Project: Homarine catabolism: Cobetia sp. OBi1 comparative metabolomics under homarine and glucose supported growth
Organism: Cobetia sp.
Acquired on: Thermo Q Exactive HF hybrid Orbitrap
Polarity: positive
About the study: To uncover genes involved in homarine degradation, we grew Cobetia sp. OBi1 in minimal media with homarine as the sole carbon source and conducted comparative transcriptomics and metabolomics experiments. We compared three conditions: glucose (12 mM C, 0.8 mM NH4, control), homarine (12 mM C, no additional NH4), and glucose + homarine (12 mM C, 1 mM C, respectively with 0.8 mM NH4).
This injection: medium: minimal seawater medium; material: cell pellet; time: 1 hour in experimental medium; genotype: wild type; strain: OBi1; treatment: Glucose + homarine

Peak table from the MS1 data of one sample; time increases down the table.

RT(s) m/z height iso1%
513 139.050 4.9e4 -
513 167.070 1.7e4 -
513 284.133 1.4e4 -
513 82.945 1.3e4 -
514 198.124 2.3e4 -
514 179.048 2.2e4 -
514 203.053 1.5e4 -
514 229.199 1.2e4 -
514 185.128 8.9e3 -
514 244.264 7.9e3 -
515 338.342 9.4e4 -
515 129.102 3.8e4 -
515 257.153 3.0e4 -
515 755.020 1.9e4 -
515 244.118 1.5e4 -
515 220.133 1.5e4 -
515 123.081 1.3e4 -
515 235.093 1.0e4 -
515 172.097 9.7e3 -
515 763.008 9.5e3 -
515 182.068 8.4e3 -
515 193.095 8.0e3 -
515 128.082 8.0e3 -
516 759.014 2.3e4 -
516 280.150 1.7e4 -
516 104.037 1.3e4 -
516 438.379 9.3e3 -
516 165.139 9.0e3 -
516 288.254 9.0e3 -
516 160.097 8.4e3 -
516 156.991 8.3e3 -
517 80.948 3.1e4 -
517 126.055 1.1e4 -
517 517.119 1.0e4 -
518 164.057 2.3e4 -
518 380.067 1.6e4 -
518 103.051 1.5e4 -
518 140.057 1.2e4 -
518 167.107 8.5e3 -
519 140.082 9.0e3 -
521 134.097 1.7e4 -
521 85.040 1.3e4 -
521 119.061 1.1e4 -
521 100.051 9.6e3 -
521 114.067 9.0e3 -
521 75.094 8.9e3 -
521 142.159 8.4e3 -
522 96.056 5.4e4 -
522 120.056 3.1e4 -
522 106.066 1.8e4 -
522 148.112 1.3e4 -
522 131.084 8.5e3 -
522 108.045 8.1e3 -
523 84.056 2.8e4 -
523 88.087 1.9e4 -
523 97.051 1.3e4 -
524 114.128 1.1e4 -
525 93.022 1.5e4 -
525 210.058 9.3e3 -
525 184.030 8.7e3 -
525 70.041 8.5e3 -
525 121.076 7.9e3 -
526 220.170 8.2e3 -
527 190.050 2.9e4 -
527 117.102 1.3e4 -
527 128.143 1.2e4 -
527 156.138 9.3e3 -
528 216.086 6.1e4 -
528 295.129 3.0e4 -
528 120.066 1.0e4 -
528 164.107 9.1e3 -
529 536.166 8.6e3 -
529 92.071 8.0e3 -
530 228.232 9.2e3 -
530 740.578 7.9e3 -
531 179.064 1.2e4 -
532 168.158 9.1e3 -
532 216.096 8.4e3 -
533 177.087 1.1e4 -
533 108.069 1.0e4 -
533 158.097 8.7e3 -
533 577.574 8.5e3 -
533 114.105 8.1e3 -
534 336.642 1.2e4 -
535 672.278 3.3e4 41
536 145.986 8.7e3 -
537 128.048 1.6e4 -
537 140.011 1.2e4 -
537 175.054 8.9e3 -
538 180.159 3.6e4 -
538 196.007 1.3e4 -
538 182.190 1.2e4 -
538 158.118 1.2e4 -
538 212.212 1.2e4 -
539 366.051 1.7e4 -
539 117.068 1.5e4 -
539 109.102 8.6e3 -
540 106.053 3.8e4 -
540 176.092 3.0e4 -
540 71.069 2.7e4 -
